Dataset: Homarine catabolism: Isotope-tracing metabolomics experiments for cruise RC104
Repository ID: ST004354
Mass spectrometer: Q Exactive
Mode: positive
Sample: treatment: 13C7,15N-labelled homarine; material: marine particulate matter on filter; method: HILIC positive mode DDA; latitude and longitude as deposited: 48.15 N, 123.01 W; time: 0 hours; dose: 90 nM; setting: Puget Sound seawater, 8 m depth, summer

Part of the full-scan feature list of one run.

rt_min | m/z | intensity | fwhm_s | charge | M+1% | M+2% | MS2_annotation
14.65 | 392.959 | 1.5e5 | 20 | - | - | - |
14.65 | 420.901 | 1.3e5 | 35 | - | - | - |
14.65 | 236.985 | 9.1e4 | 28 | - | - | - |
14.65 | 161.970 | 7.5e4 | 31 | - | - | - |
14.67 | 95.044 | 3.3e5 | 863 | - | - | - |
14.67 | 393.955 | 2.4e5 | 20 | 1 | 10 | - |
14.67 | 278.962 | 2.1e5 | 24 | - | - | - |
14.67 | 137.983 | 1.3e5 | 24 | - | - | - |
14.67 | 222.008 | 8.4e4 | 31 | 1 | 20 | - |
14.67 | 367.958 | 6.1e4 | 20 | 1 | 19 | 29 |
14.67 | 250.025 | 6.0e4 | 15 | - | - | - |
14.67 | 711.891 | 5.8e4 | 17 | - | - | - |
14.67 | 95.049 | 5.4e4 | 18 | - | - | - |
14.69 | 133.028 | 6.4e6 | 17 | 1 | 0 | 5 |
14.69 | 248.021 | 3.3e6 | 16 | - | - | - |
14.69 | 465.925 | 1.3e6 | 17 | 1 | 15 | 27 |
14.69 | 230.995 | 6.9e5 | 16 | - | - | - |
14.69 | 593.003 | 5.6e5 | 13 | 1 | 8 | 24 |
14.69 | 478.009 | 5.0e5 | 13 | 1 | 5 | 18 |
14.69 | 695.913 | 3.6e5 | 17 | 1 | 17 | 40 |
14.69 | 707.997 | 3.3e5 | 12 | 1 | 11 | 24 |
14.69 | 250.017 | 2.9e5 | 15 | - | - | - |
14.69 | 294.975 | 2.1e5 | 20 | 1 | 12 | 14 |
14.69 | 481.903 | 1.7e5 | 19 | - | - | - |
14.69 | 822.991 | 1.2e5 | 12 | 1 | 21 | 33 |
14.69 | 368.942 | 1.2e5 | 20 | 1 | 12 | 24 |
14.69 | 365.011 | 9.9e4 | 15 | - | - | - |
14.69 | 494.868 | 9.5e4 | 30 | - | - | - |
14.69 | 596.897 | 9.5e4 | 19 | - | - | - |
14.69 | 204.000 | 9.2e4 | 31 | - | - | - |
14.69 | 223.005 | 8.4e4 | 30 | - | - | - |
14.69 | 264.013 | 7.0e4 | 26 | - | - | - |
14.69 | 293.991 | 6.7e4 | 20 | - | - | - |
14.69 | 232.991 | 5.6e4 | 13 | - | - | - |
14.69 | 134.025 | 5.4e4 | 17 | - | - | - |
14.69 | 134.027 | 5.1e4 | 16 | - | - | - |
14.71 | 244.023 | 3.0e6 | 34 | 1 | 4 | 14 |
14.71 | 276.964 | 1.5e6 | 26 | - | - | - |
14.71 | 391.958 | 1.1e6 | 20 | - | - | - |
14.71 | 363.015 | 8.1e5 | 15 | - | - | - |
14.71 | 317.991 | 6.4e5 | 23 | 1 | 10 | 19 |
14.71 | 580.919 | 4.6e5 | 17 | 1 | 18 | 36 |
14.71 | 333.968 | 1.7e5 | 24 | - | - | - |
14.71 | 810.907 | 1.6e5 | 16 | 1 | 20 | 48 |
14.71 | 60.045 | 1.3e5 | 61 | 1 | 10 | - |
14.71 | 252.977 | 1.0e5 | 21 | - | - | - |
14.71 | 407.936 | 7.8e4 | 19 | - | - | - |
14.71 | 249.021 | 5.5e4 | 13 | - | - | - |
14.73 | 218.974 | 4.5e5 | 33 | 1 | 5 | 6 |
14.73 | 245.024 | 3.4e5 | 31 | 1 | 15 | 8 |
14.73 | 94.546 | 2.9e5 | 200 | - | - | - |
14.73 | 114.559 | 1.7e5 | 26 | - | - | - |
14.73 | 252.964 | 5.1e4 | 21 | - | - | - |
14.76 | 202.997 | 2.5e6 | 34 | - | - | - |
14.76 | 221.007 | 7.0e5 | 30 | - | - | - |
14.76 | 111.039 | 1.2e5 | 33 | - | - | - |
14.78 | 260.001 | 6.0e5 | 31 | 1 | 7 | 6 |
14.78 | 204.995 | 3.0e5 | 30 | - | - | - |
14.78 | 122.547 | 9.1e4 | 341 | - | - | - |
14.86 | 102.034 | 1.7e5 | 475 | - | - | - |
15.00 | 215.081 | 1.1e5 | 7 | - | - | - |
15.00 | 95.050 | 6.1e4 | 24 | - | - | - |
15.09 | 224.979 | 8.0e4 | 47 | 1 | 14 | 13 |
15.23 | 166.046 | 1.1e6 | 273 | - | - | - |
15.36 | 95.050 | 5.9e4 | 18 | - | - | - |
15.50 | 95.050 | 5.6e4 | 14 | - | - | - |
15.78 | 143.039 | 1.6e5 | 62 | - | - | - |
15.92 | 166.071 | 6.7e4 | 18 | - | - | - |
15.94 | 165.064 | 6.3e4 | 42 | - | - | - |
15.97 | 141.000 | 9.5e4 | 176 | - | - | - |
16.30 | 165.064 | 5.7e4 | 13 | - | - | - |
16.32 | 114.559 | 1.1e5 | 425 | - | - | - |
16.44 | 165.064 | 5.6e4 | 7 | - | - | - |
16.65 | 143.039 | 2.0e5 | 45 | - | - | - |
16.79 | 165.064 | 6.2e4 | 48 | - | - | - |
16.91 | 95.050 | 7.2e4 | 59 | - | - | - |
16.98 | 166.071 | 6.7e4 | 37 | - | - | - |
17.23 | 143.039 | 2.3e5 | 35 | - | - | - |
17.23 | 73.532 | 5.4e4 | 92 | - | - | - |
17.42 | 166.046 | 9.3e5 | 60 | - | - | - |
17.52 | 165.064 | 6.0e4 | 21 | - | - | - |
17.54 | 95.050 | 7.2e4 | 20 | - | - | - |
17.71 | 95.050 | 7.1e4 | 10 | - | - | - |
17.90 | 84.012 | 8.2e4 | 127 | - | - | - |
17.92 | 95.050 | 8.0e4 | 17 | 1 | 11 | - |
17.94 | 119.040 | 9.4e4 | 233 | - | - | - |
17.99 | 165.064 | 5.5e4 | 23 | - | - | - |
18.13 | 143.039 | 2.4e5 | 107 | - | - | - |
18.15 | 115.123 | 3.5e5 | 976 | - | - | - | C6H15N2+
18.18 | 73.085 | 7.7e4 | 243 | - | - | - |
18.39 | 114.111 | 7.8e4 | 515 | - | - | - |
18.39 | 165.064 | 6.2e4 | 14 | - | - | - |
18.53 | 95.050 | 7.8e4 | 7 | - | - | - |
18.72 | 95.050 | 9.5e4 | 22 | - | - | - |
18.79 | 165.064 | 5.0e4 | 9 | - | - | - |
19.06 | 95.050 | 9.7e4 | 14 | - | - | - |
19.11 | 143.039 | 2.3e5 | 15 | - | - | - |
19.46 | 175.119 | 1.3e5 | 38 | - | - | - | Arginine, C6H14N4O2 [M+H]+
19.46 | 165.064 | 6.4e4 | 39 | - | - | - |
19.59 | 119.040 | 9.9e4 | 56 | - | - | - |
19.67 | 143.039 | 2.4e5 | 27 | - | - | - |
19.69 | 165.064 | 5.0e4 | 17 | - | - | - |
19.83 | 102.034 | 1.4e5 | 115 | - | - | - |
19.83 | 73.532 | 6.8e4 | 129 | - | - | - |
19.86 | 166.071 | 6.4e4 | 38 | - | - | - |
19.93 | 95.050 | 1.1e5 | 46 | - | - | - |
19.93 | 84.012 | 7.7e4 | 37 | - | - | - |
20.07 | 143.039 | 2.3e5 | 92 | 1 | 6 | - |
20.07 | 84.012 | 7.3e4 | 7 | - | - | - |
20.16 | 95.050 | 1.2e5 | 14 | - | - | - |
20.58 | 95.050 | 1.2e5 | 21 | - | - | - |
20.60 | 73.085 | 7.4e4 | 38 | - | - | - |
20.72 | 165.064 | 5.4e4 | 10 | - | - | - |
20.77 | 84.012 | 8.8e4 | 65 | - | - | - |
20.79 | 95.050 | 1.2e5 | 7 | - | - | - |
20.88 | 95.050 | 1.2e5 | 5 | - | - | - |
21.02 | 119.040 | 8.6e4 | 37 | - | - | - |
21.02 | 165.064 | 5.2e4 | 18 | - | - | - |
21.07 | 95.050 | 1.3e5 | 19 | - | - | - |
21.11 | 165.064 | 5.8e4 | 14 | - | - | - |
21.30 | 119.040 | 8.8e4 | 60 | - | - | - |
21.37 | 95.050 | 1.4e5 | 10 | - | - | - |
21.37 | 165.064 | 5.5e4 | 11 | - | - | - |
21.49 | 95.050 | 1.4e5 | 13 | - | - | - |
21.63 | 166.072 | 5.8e4 | 11 | - | - | - |
21.63 | 165.064 | 5.1e4 | 15 | - | - | - |
21.70 | 95.050 | 1.4e5 | 10 | - | - | - |
21.77 | 182.031 | 1.9e5 | 148 | - | - | - |
21.80 | 165.064 | 4.9e4 | 6 | - | - | - |
21.82 | 102.034 | 1.5e5 | 69 | - | - | - |
21.89 | 165.064 | 5.3e4 | 6 | - | - | - |
21.96 | 165.064 | 5.7e4 | 7 | - | - | - |
22.05 | 194.084 | 5.2e4 | 170 | - | - | - | C7H16NO3S+
22.07 | 95.050 | 1.6e5 | 33 | - | - | - |
22.37 | 339.264 | 9.2e4 | 470 | - | - | - |
22.64 | 95.050 | 1.8e5 | 25 | - | - | - |
22.69 | 165.064 | 5.4e4 | 27 | - | - | - |
22.76 | 119.040 | 9.9e4 | 47 | - | - | - |
22.78 | 143.039 | 2.4e5 | 99 | - | - | - |
22.89 | 165.064 | 6.0e4 | 8 | - | - | - |
22.92 | 391.284 | 1.5e5 | 6 | 1 | 24 | - |
22.92 | 436.342 | 7.0e4 | 10 | - | - | - |
22.92 | 120.972 | 6.1e4 | 6 | - | - | - |
22.92 | 419.315 | 5.8e4 | 10 | - | - | - |
22.94 | 73.532 | 5.1e4 | 83 | - | - | - |
22.97 | 95.050 | 2.3e5 | 15 | - | - | - |
23.01 | 95.044 | 2.4e5 | 10 | - | - | - |
23.01 | 165.064 | 6.1e4 | 7 | - | - | - |
23.04 | 166.071 | 7.2e4 | 14 | - | - | - |
23.04 | 200.042 | 6.4e4 | 65 | - | - | - |
23.08 | 231.983 | 1.1e5 | 511 | - | - | - |
23.08 | 199.006 | 5.6e4 | 96 | - | - | - |
23.10 | 313.000 | 3.6e5 | 527 | - | - | - |
23.10 | 182.031 | 2.7e5 | 55 | 1 | 9 | - |
23.13 | 124.044 | 6.9e5 | 550 | - | - | - |
23.13 | 84.012 | 1.6e5 | 37 | - | - | - |
23.17 | 199.041 | 2.4e5 | 94 | - | - | - |
23.17 | 119.040 | 1.1e5 | 8 | - | - | - |
23.17 | 201.039 | 7.2e4 | 92 | - | - | - |
23.17 | 396.970 | 6.9e4 | 72 | - | - | - |
23.17 | 165.064 | 6.3e4 | 9 | - | - | - |
23.17 | 284.988 | 5.9e4 | 92 | - | - | - |
23.19 | 181.031 | 1.2e6 | 529 | - | - | - |
23.19 | 197.008 | 3.8e5 | 531 | 1 | 12 | - |
23.19 | 269.010 | 1.5e5 | 89 | - | - | - |
23.19 | 318.112 | 1.2e5 | 543 | - | - | - |
23.19 | 140.004 | 1.1e5 | 44 | - | - | - |
23.19 | 240.022 | 8.3e4 | 65 | 1 | 15 | - |
23.19 | 241.019 | 7.8e4 | 454 | - | - | - |
23.22 | 183.028 | 3.0e5 | 527 | 1 | 14 | 9 |
23.22 | 95.044 | 2.7e5 | 52 | - | - | - |
23.22 | 225.020 | 2.2e5 | 524 | 1 | 27 | 33 |
23.22 | 239.021 | 1.9e5 | 503 | - | - | - |
23.22 | 98.097 | 7.2e4 | 832 | - | - | - |
23.24 | 123.040 | 1.7e7 | 553 | 1 | 14 | 15 |
23.24 | 182.024 | 1.8e5 | 556 | - | - | - |
23.24 | 124.038 | 1.1e5 | 549 | - | - | - |
23.24 | 166.072 | 6.1e4 | 5 | - | - | - |
23.24 | 328.977 | 5.5e4 | 85 | - | - | - |
23.28 | 247.983 | 5.4e4 | 446 | - | - | - |
23.30 | 118.035 | 3.1e5 | 32 | - | - | - |
23.30 | 102.034 | 1.7e5 | 85 | - | - | - |
23.33 | 314.000 | 8.6e4 | 163 | - | - | - |
23.33 | 151.035 | 8.0e4 | 90 | - | - | - |
23.35 | 155.982 | 3.5e5 | 87 | - | - | - |
23.35 | 143.030 | 2.3e5 | 73 | - | - | - |
23.35 | 140.004 | 1.1e5 | 29 | - | - | - |
23.35 | 314.997 | 1.1e5 | 81 | - | - | - |
23.35 | 125.020 | 1.1e5 | 74 | - | - | - |
23.35 | 240.998 | 6.1e4 | 93 | - | - | - |
23.35 | 190.956 | 5.2e4 | 65 | - | - | - |
23.37 | 141.051 | 4.0e6 | 548 | 1 | 4 | 16 |
23.37 | 166.046 | 1.5e6 | 359 | 1 | 5 | 15 |
23.37 | 160.012 | 8.6e4 | 62 | 1 | 17 | - |
23.37 | 173.992 | 6.9e4 | 73 | 1 | 18 | - |
23.37 | 83.038 | 5.6e4 | 23 | - | - | - |
23.37 | 224.036 | 5.3e4 | 48 | - | - | - |
23.40 | 97.992 | 1.8e6 | 552 | - | - | - |
23.40 | 82.014 | 9.9e5 | 91 | - | - | - |
23.40 | 167.047 | 2.0e5 | 411 | 1 | 11 | 6 |
23.40 | 119.040 | 1.2e5 | 11 | - | - | - |
23.42 | 84.012 | 1.6e5 | 15 | - | - | - |
23.42 | 73.532 | 6.9e4 | 51 | - | - | - |
23.42 | 165.064 | 5.0e4 | 8 | - | - | - |
23.45 | 83.038 | 5.1e4 | 10 | - | - | - |
23.47 | 118.035 | 3.7e5 | 10 | - | - | - |
23.47 | 101.028 | 4.9e4 | 70 | - | - | - |
23.49 | 143.055 | 4.9e4 | 91 | - | - | - |
23.51 | 157.979 | 5.4e4 | 84 | - | - | - |
23.56 | 142.052 | 5.1e5 | 340 | - | - | - |
23.56 | 184.057 | 7.5e4 | 74 | 1 | 17 | - |
23.61 | 83.038 | 7.2e4 | 11 | - | - | - |
23.63 | 83.015 | 1.3e5 | 65 | - | - | - |
23.68 | 118.035 | 4.6e5 | 18 | - | - | - |
23.70 | 158.015 | 2.7e5 | 65 | - | - | - |
23.70 | 159.015 | 7.1e4 | 59 | - | - | - |
23.70 | 90.092 | 7.0e4 | 104 | - | - | - |
23.74 | 83.038 | 6.9e4 | 16 | - | - | - |
23.79 | 100.025 | 2.4e6 | 74 | 1 | 13 | 1 |
23.79 | 95.050 | 6.5e5 | 35 | - | - | - |
23.81 | 157.028 | 9.6e4 | 144 | - | - | - |
23.81 | 120.024 | 9.3e4 | 80 | - | - | - |
23.81 | 140.004 | 9.2e4 | 15 | - | - | - |
23.81 | 132.966 | 8.5e4 | 43 | - | - | - |
23.81 | 237.987 | 8.2e4 | 483 | - | - | - |
23.81 | 176.025 | 6.4e4 | 55 | - | - | - |
23.86 | 165.070 | 2.6e5 | 19 | - | - | - |
23.86 | 116.002 | 2.5e5 | 74 | - | - | - |
23.86 | 182.077 | 1.9e5 | 116 | - | - | - |
23.86 | 120.033 | 8.2e4 | 63 | - | - | - |
23.86 | 119.036 | 7.4e4 | 48 | - | - | - |
23.86 | 159.061 | 6.9e4 | 54 | - | - | - |
23.88 | 102.022 | 3.5e5 | 70 | - | - | - |
23.88 | 84.012 | 1.6e5 | 26 | - | - | - |
23.88 | 260.150 | 8.5e4 | 103 | - | - | - |
23.92 | 118.035 | 4.8e5 | 22 | - | - | - |
23.92 | 195.974 | 6.9e4 | 27 | - | - | - |
23.95 | 99.041 | 5.6e4 | 76 | - | - | - |
23.95 | 154.948 | 5.2e4 | 26 | - | - | - |
23.97 | 221.023 | 5.4e4 | 27 | - | - | - |
23.99 | 179.997 | 5.4e4 | 30 | - | - | - |
24.04 | 267.976 | 6.1e4 | 27 | - | - | - |
24.04 | 223.986 | 6.0e4 | 31 | - | - | - |
24.06 | 220.919 | 7.4e4 | 25 | - | - | - |
24.07 | 391.284 | 9.9e4 | 5 | - | - | - |
24.07 | 219.989 | 7.8e4 | 25 | - | - | - |
24.07 | 222.952 | 6.5e4 | 25 | - | - | - |
24.07 | 178.963 | 5.5e4 | 25 | - | - | - |
24.10 | 95.050 | 8.8e5 | 26 | - | - | - |
24.10 | 137.984 | 3.5e5 | 33 | - | - | - |
24.10 | 102.034 | 1.6e5 | 53 | - | - | - |
24.10 | 218.955 | 6.0e4 | 23 | - | - | - |
24.12 | 286.924 | 5.0e4 | 25 | - | - | - |
24.14 | 122.006 | 2.2e6 | 34 | 1 | 12 | 14 |
24.14 | 82.014 | 5.4e5 | 18 | - | - | - |
24.14 | 165.012 | 1.5e5 | 25 | 1 | 17 | - |
24.14 | 98.991 | 8.1e4 | 27 | - | - | - |
24.14 | 288.924 | 6.5e4 | 27 | - | - | - |
24.14 | 285.927 | 4.9e4 | 17 | - | - | - |
24.16 | 163.033 | 2.6e5 | 33 | - | - | - |
24.18 | 96.958 | 3.0e5 | 33 | - | - | - |
24.18 | 244.934 | 1.9e5 | 22 | - | - | - |
24.18 | 140.017 | 1.5e5 | 32 | - | - | - |
24.20 | 260.912 | 7.0e4 | 31 | - | - | - |
24.20 | 180.939 | 6.2e4 | 34 | - | - | - |
24.20 | 123.010 | 5.0e4 | 36 | - | - | - |
24.21 | 139.123 | 6.7e4 | 118 | - | - | - |
24.23 | 284.927 | 1.9e5 | 28 | - | - | - |
24.23 | 140.971 | 1.1e5 | 36 | - | - | - |
24.24 | 128.926 | 5.9e4 | 10 | - | - | - |
24.24 | 310.906 | 5.4e4 | 24 | - | - | - |
24.26 | 129.333 | 1.0e5 | 11 | - | - | - |
24.28 | 80.980 | 9.7e4 | 23 | - | - | - |
24.28 | 376.878 | 7.0e4 | 29 | - | - | - |
24.32 | 350.898 | 1.1e5 | 29 | - | - | - |
24.32 | 416.870 | 8.2e4 | 32 | - | - | - |
24.32 | 163.996 | 5.6e4 | 15 | - | - | - |
24.33 | 189.957 | 1.4e5 | 25 | - | - | - |
24.33 | 219.047 | 5.1e4 | 41 | - | - | - |
24.35 | 129.333 | 1.6e5 | 5 | - | - | - |
24.35 | 83.038 | 1.4e5 | 33 | - | - | - |
24.37 | 484.895 | 7.9e4 | 25 | - | - | - |
24.37 | 294.912 | 6.1e4 | 19 | - | - | - |
24.38 | 601.843 | 8.1e4 | 8 | - | - | - |
24.38 | 102.092 | 6.2e4 | 60 | - | - | - |
24.38 | 187.947 | 6.1e4 | 27 | - | - | - |
24.38 | 517.865 | 5.6e4 | 6 | - | - | - |
24.40 | 482.842 | 5.8e4 | 15 | - | - | - |
24.40 | 134.117 | 5.2e4 | 92 | - | - | - |
24.40 | 128.876 | 5.0e4 | 11 | - | - | - |
24.41 | 215.086 | 6.3e4 | 49 | - | - | - |
24.42 | 227.970 | 6.6e4 | 22 | - | - | - |
24.44 | 95.050 | 1.0e6 | 20 | - | - | - |
24.44 | 95.044 | 2.8e5 | 36 | - | - | - |
24.44 | 215.089 | 1.1e5 | 62 | - | - | - |
24.44 | 128.974 | 5.3e4 | 9 | - | - | - |
24.45 | 466.849 | 8.2e4 | 12 | - | - | - |
24.45 | 129.090 | 7.2e4 | 5 | - | - | - |
24.45 | 116.107 | 6.9e4 | 106 | - | - | - |
24.47 | 128.926 | 1.3e5 | 11 | - | - | - |
24.47 | 418.847 | 8.1e4 | 25 | - | - | - |
24.47 | 90.055 | 5.3e4 | 4 | - | - | - |
24.47 | 742.743 | 5.1e4 | 15 | - | - | - |
24.50 | 94.547 | 1.9e5 | 130 | - | - | - |
24.50 | 83.039 | 5.1e4 | 7 | - | - | - |
24.52 | 128.575 | 2.5e5 | 5 | - | - | - |
24.52 | 128.980 | 1.3e5 | 20 | - | - | - |
24.52 | 413.867 | 1.1e5 | 7 | - | - | - |
24.52 | 371.876 | 4.9e4 | 17 | - | - | - |
24.53 | 229.950 | 1.6e5 | 28 | - | - | - |
24.53 | 87.056 | 1.2e5 | 11 | - | - | - |
24.53 | 623.826 | 8.1e4 | 7 | - | - | - |
24.54 | 75.064 | 5.7e4 | 16 | - | - | - |
24.56 | 94.547 | 1.4e5 | 9 | - | - | - |
24.56 | 129.332 | 1.3e5 | 9 | - | - | - |
24.56 | 73.532 | 9.8e4 | 19 | - | - | - |
24.56 | 86.080 | 6.6e4 | 28 | - | - | - |
24.56 | 770.812 | 6.2e4 | 10 | - | - | - |
24.56 | 538.375 | 5.0e4 | 8 | - | - | - |
24.57 | 128.968 | 1.2e5 | 23 | - | - | - |
24.57 | 294.912 | 5.5e4 | 11 | - | - | - |
24.57 | 454.842 | 5.3e4 | 17 | - | - | - |
24.57 | 544.829 | 5.0e4 | 28 | - | - | - |
24.58 | 117.102 | 5.6e4 | 19 | - | - | - |
24.60 | 129.030 | 1.3e5 | 6 | - | - | - |
24.60 | 508.835 | 7.4e4 | 33 | - | - | - |
24.60 | 128.118 | 6.4e4 | 13 | - | - | - |
24.61 | 103.087 | 5.1e5 | 9 | - | - | - |
24.61 | 119.082 | 3.3e5 | 14 | - | - | - |
24.61 | 101.071 | 3.3e5 | 20 | - | - | - |
24.61 | 335.914 | 6.4e4 | 22 | - | - | - |
24.61 | 113.071 | 5.8e4 | 21 | - | - | - |
24.61 | 122.071 | 5.4e4 | 21 | - | - | - |
24.63 | 588.870 | 8.0e4 | 23 | - | - | - |
24.63 | 99.056 | 5.0e4 | 15 | - | - | - |
24.64 | 82.538 | 9.0e5 | 78 | - | - | - |
24.64 | 128.980 | 1.6e5 | 13 | - | - | - |
24.64 | 128.973 | 7.4e4 | 8 | - | - | - |
24.64 | 159.030 | 7.0e4 | 34 | - | - | - |
24.64 | 128.929 | 6.9e4 | 15 | - | - | - |
24.64 | 677.814 | 5.2e4 | 7 | - | - | - |
24.66 | 91.543 | 1.6e5 | 53 | - | - | - |
24.66 | 215.089 | 1.1e5 | 13 | - | - | - |
24.68 | 128.981 | 1.5e5 | 4 | - | - | - |
24.68 | 399.873 | 1.2e5 | 22 | - | - | - |
24.68 | 480.821 | 7.0e4 | 20 | - | - | - |
24.68 | 294.911 | 5.1e4 | 8 | - | - | - |
24.69 | 253.931 | 5.0e4 | 14 | - | - | - |
24.71 | 129.333 | 3.4e5 | 23 | - | - | - |
24.71 | 466.856 | 1.1e5 | 9 | - | - | - |
24.71 | 129.090 | 6.5e4 | 12 | - | - | - |
24.71 | 771.783 | 5.5e4 | 10 | - | - | - |
24.72 | 65.020 | 1.5e5 | 15 | - | - | - |
24.72 | 209.972 | 6.8e4 | 18 | - | - | - |
24.72 | 128.849 | 5.1e4 | 22 | - | - | - |
24.73 | 95.050 | 9.5e5 | 13 | - | - | - |
24.73 | 426.849 | 8.8e4 | 16 | - | - | - |
24.73 | 128.930 | 6.4e4 | 32 | - | - | - |
24.73 | 62.853 | 5.0e4 | 12 | - | - | - |
24.74 | 656.833 | 6.1e4 | 14 | - | - | - |
24.76 | 182.077 | 5.3e4 | 3 | - | - | - |
24.76 | 886.798 | 5.0e4 | 8 | - | - | - |
24.77 | 843.304 | 1.7e5 | 19 | - | - | - |
24.77 | 686.330 | 1.2e5 | 9 | - | - | - |
24.77 | 739.311 | 8.3e4 | 17 | - | - | - |
24.77 | 550.837 | 7.7e4 | 17 | - | - | - |
24.77 | 160.023 | 6.5e4 | 14 | - | - | - |
24.77 | 697.321 | 4.9e4 | 13 | - | - | - |
24.78 | 667.791 | 8.1e4 | 14 | - | - | - |
24.78 | 396.865 | 7.2e4 | 36 | - | - | - |
24.78 | 707.342 | 5.4e4 | 12 | - | - | - |
24.79 | 94.546 | 2.2e5 | 8 | - | - | - |
24.79 | 128.877 | 1.2e5 | 5 | - | - | - |
24.79 | 129.019 | 5.0e4 | 8 | - | - | - |
24.81 | 634.819 | 1.3e5 | 6 | - | - | - |
24.82 | 480.821 | 8.9e4 | 6 | - | - | - |
24.82 | 171.113 | 5.0e4 | 9 | - | - | - |
24.84 | 128.981 | 1.7e5 | 12 | - | - | - |
24.85 | 561.828 | 9.2e4 | 21 | - | - | - |
24.87 | 117.066 | 7.4e4 | 8 | - | - | - |
24.87 | 629.841 | 6.3e4 | 11 | - | - | - |
24.87 | 128.973 | 6.3e4 | 12 | - | - | - |
24.88 | 95.050 | 8.4e5 | 7 | - | - | - |
24.90 | 855.766 | 8.1e4 | 13 | - | - | - |
24.92 | 541.820 | 6.5e4 | 8 | - | - | - |
24.92 | 751.773 | 6.2e4 | 6 | - | - | - |
24.92 | 254.932 | 6.0e4 | 7 | - | - | - |
24.93 | 117.102 | 5.5e4 | 4 | - | - | - |
24.93 | 129.091 | 5.2e4 | 6 | - | - | - |
24.94 | 60.045 | 1.6e6 | 51 | - | - | - |
24.94 | 95.050 | 8.5e5 | 4 | - | - | - |
